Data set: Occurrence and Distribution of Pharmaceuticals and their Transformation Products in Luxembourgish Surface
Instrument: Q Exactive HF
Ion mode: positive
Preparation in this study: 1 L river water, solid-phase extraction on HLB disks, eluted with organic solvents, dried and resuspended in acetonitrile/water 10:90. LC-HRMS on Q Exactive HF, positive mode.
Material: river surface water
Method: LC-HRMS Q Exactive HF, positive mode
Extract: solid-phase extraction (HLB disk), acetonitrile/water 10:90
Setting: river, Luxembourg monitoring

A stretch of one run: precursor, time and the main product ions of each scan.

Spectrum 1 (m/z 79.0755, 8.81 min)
over 50%: m/z 63.9979
20 to 50%: m/z 61.0108
5 to 20%: m/z 62.0187
up to 5%: m/z 62.9901

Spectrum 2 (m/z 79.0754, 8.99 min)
over 50%: m/z 63.9979
20 to 50%: m/z 61.0109
5 to 20%: m/z 62.0187
up to 5%: m/z 62.9901

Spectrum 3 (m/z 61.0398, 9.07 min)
over 50%: m/z 61.0399
up to 5%: m/z 58.9105

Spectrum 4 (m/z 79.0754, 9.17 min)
over 50%: m/z 63.9979
20 to 50%: m/z 61.0108
5 to 20%: m/z 62.0187
up to 5%: m/z 62.9901

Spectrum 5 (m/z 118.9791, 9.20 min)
over 50%: m/z 91.0544
5 to 20%: m/z 72.9372, 90.9479, 104.9635
up to 5%: m/z 56.9425

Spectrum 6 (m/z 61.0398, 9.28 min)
over 50%: m/z 61.0399, 61.0650
20 to 50%: m/z 61.0109, 61.0287, 61.0843

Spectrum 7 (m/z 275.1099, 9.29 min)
over 50%: m/z 275.1103
5 to 20%: m/z 186.1126, 231.0841
up to 5%: m/z 105.0336, 157.1008, 168.1021, 169.0860, 187.0762, 187.1122, 201.0910, 215.1064, 217.1051, 229.0864, 229.1227, 232.9070, 243.0166, 260.9000, 261.0091, 262.9883

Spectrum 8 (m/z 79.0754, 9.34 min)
over 50%: m/z 63.9979
20 to 50%: m/z 61.0108
5 to 20%: m/z 62.0186
up to 5%: m/z 62.9901

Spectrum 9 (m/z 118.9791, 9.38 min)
over 50%: m/z 91.0544
5 to 20%: m/z 90.9479, 104.9635
up to 5%: m/z 56.9425, 72.9372

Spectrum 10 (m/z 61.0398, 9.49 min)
over 50%: m/z 61.0399, 61.0650
20 to 50%: m/z 61.0109, 61.0287, 61.0844

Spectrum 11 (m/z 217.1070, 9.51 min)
over 50%: m/z 155.0705, 217.1066
20 to 50%: m/z 111.0443, 173.0811
5 to 20%: m/z 83.0492, 129.0547, 199.0965
up to 5%: m/z 55.0545, 83.0856, 85.0649, 89.0234, 89.0599, 101.0599, 127.0755, 188.9250

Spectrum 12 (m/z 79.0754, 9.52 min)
over 50%: m/z 63.9979
20 to 50%: m/z 61.0108
5 to 20%: m/z 62.0186
up to 5%: m/z 62.9901

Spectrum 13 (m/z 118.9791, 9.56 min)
over 50%: m/z 91.0544
5 to 20%: m/z 72.9372, 90.9478, 104.9635
up to 5%: m/z 56.9425, 79.0543, 102.9480, 117.0700

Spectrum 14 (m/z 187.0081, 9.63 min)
over 50%: m/z 144.9977, 172.9926
5 to 20%: m/z 80.9452, 116.9663, 130.9820, 131.9538, 154.9821, 159.0134, 159.9846, 187.0083
up to 5%: m/z 88.0218, 131.0858, 144.9612, 145.1015, 159.1172

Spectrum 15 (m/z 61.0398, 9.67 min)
over 50%: m/z 61.0399, 61.0650
20 to 50%: m/z 61.0843
5 to 20%: m/z 61.0109, 61.0286

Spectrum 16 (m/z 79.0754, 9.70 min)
over 50%: m/z 63.9979
20 to 50%: m/z 61.0108
5 to 20%: m/z 62.0186
up to 5%: m/z 62.9901

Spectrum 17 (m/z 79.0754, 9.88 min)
over 50%: m/z 63.9979
20 to 50%: m/z 61.0108
5 to 20%: m/z 62.0186
up to 5%: m/z 62.9901

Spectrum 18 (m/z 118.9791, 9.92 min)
over 50%: m/z 91.0544
5 to 20%: m/z 90.9478, 104.9635
up to 5%: m/z 56.9425, 72.9372

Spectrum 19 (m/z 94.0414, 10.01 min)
over 50%: m/z 94.0415
5 to 20%: m/z 66.0466
up to 5%: m/z 55.0181, 65.0387, 92.0578

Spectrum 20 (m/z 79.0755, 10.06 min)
over 50%: m/z 63.9979
20 to 50%: m/z 61.0108
5 to 20%: m/z 62.0187
up to 5%: m/z 62.9901

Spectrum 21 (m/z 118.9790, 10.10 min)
over 50%: m/z 91.0544
5 to 20%: m/z 90.9479, 104.9635
up to 5%: m/z 56.9425, 72.9373, 117.0700

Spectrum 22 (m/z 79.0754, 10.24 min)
over 50%: m/z 63.9979
20 to 50%: m/z 61.0108
5 to 20%: m/z 62.0186
up to 5%: m/z 62.9901

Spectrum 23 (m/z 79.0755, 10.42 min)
over 50%: m/z 63.9979
20 to 50%: m/z 61.0109
5 to 20%: m/z 62.0187
up to 5%: m/z 62.9901

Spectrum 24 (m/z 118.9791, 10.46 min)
over 50%: m/z 91.0544
5 to 20%: m/z 90.9479, 104.9635
up to 5%: m/z 56.9425, 72.9372, 79.0544, 117.0701

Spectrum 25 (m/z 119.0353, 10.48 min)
over 50%: m/z 91.0544, 119.0354
5 to 20%: m/z 90.9479, 104.9635
up to 5%: m/z 56.9425, 72.9372, 117.0699

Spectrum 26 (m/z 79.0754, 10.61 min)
over 50%: m/z 63.9979
20 to 50%: m/z 61.0108
5 to 20%: m/z 62.0187
up to 5%: m/z 62.9901

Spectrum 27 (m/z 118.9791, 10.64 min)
over 50%: m/z 91.0544
5 to 20%: m/z 90.9479, 104.9635
up to 5%: m/z 56.9425, 72.9372, 79.0543, 117.0701

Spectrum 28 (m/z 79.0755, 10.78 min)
over 50%: m/z 63.9979
20 to 50%: m/z 61.0108
5 to 20%: m/z 62.0187
up to 5%: m/z 62.9901

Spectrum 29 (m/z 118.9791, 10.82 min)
over 50%: m/z 91.0544
5 to 20%: m/z 90.9478, 104.9635
up to 5%: m/z 72.9372, 79.0543, 117.0700

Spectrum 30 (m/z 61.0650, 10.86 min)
over 50%: m/z 61.0399, 61.0650
20 to 50%: m/z 61.0844
5 to 20%: m/z 61.0109, 61.0287

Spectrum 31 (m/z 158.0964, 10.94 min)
over 50%: m/z 158.0967
up to 5%: m/z 57.0701, 58.0653, 88.0758, 95.0857, 102.0915, 102.1278, 129.9858, 144.0014

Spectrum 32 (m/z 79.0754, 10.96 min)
over 50%: m/z 63.9979
20 to 50%: m/z 61.0108
5 to 20%: m/z 62.0187
up to 5%: m/z 62.9901

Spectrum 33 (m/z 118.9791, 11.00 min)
over 50%: m/z 91.0544
5 to 20%: m/z 90.9479, 104.9635
up to 5%: m/z 72.9372, 117.0700

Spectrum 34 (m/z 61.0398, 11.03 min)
over 50%: m/z 61.0399, 61.0650
20 to 50%: m/z 61.0844
5 to 20%: m/z 61.0109, 61.0287

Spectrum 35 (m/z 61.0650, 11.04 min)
over 50%: m/z 61.0399, 61.0650
20 to 50%: m/z 61.0843
5 to 20%: m/z 61.0109, 61.0287

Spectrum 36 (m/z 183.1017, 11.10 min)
over 50%: m/z 123.0806, 183.1020
20 to 50%: m/z 95.0857, 99.0442, 109.0651, 124.0758, 137.0963, 155.1069, 165.0912
5 to 20%: m/z 57.0702, 71.0493, 81.0700, 93.0701, 95.0493, 98.9844, 105.0701, 109.1011, 113.0599, 119.0855, 121.0648, 121.1016, 123.0441, 125.0599, 127.0757, 137.0598, 139.0755, 141.0915, 147.0809, 151.0391, 155.0704, 155.0858, 165.0551, 166.0866, 166.9853, 168.0938, 169.0861

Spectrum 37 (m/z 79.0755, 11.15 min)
over 50%: m/z 63.9979
20 to 50%: m/z 61.0108
5 to 20%: m/z 62.0186
up to 5%: m/z 62.9901

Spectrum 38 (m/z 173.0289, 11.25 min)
over 50%: m/z 159.0132
5 to 20%: m/z 116.9663, 130.9820, 144.9976, 156.9977, 173.0290
up to 5%: m/z 111.0442, 155.0704

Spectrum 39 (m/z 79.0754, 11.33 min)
over 50%: m/z 63.9979
20 to 50%: m/z 61.0108
5 to 20%: m/z 62.0186
up to 5%: m/z 62.9901

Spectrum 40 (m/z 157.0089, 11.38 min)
over 50%: m/z 120.0764, 157.0094
20 to 50%: m/z 119.0686
up to 5%: m/z 92.0576, 129.0282, 142.0779
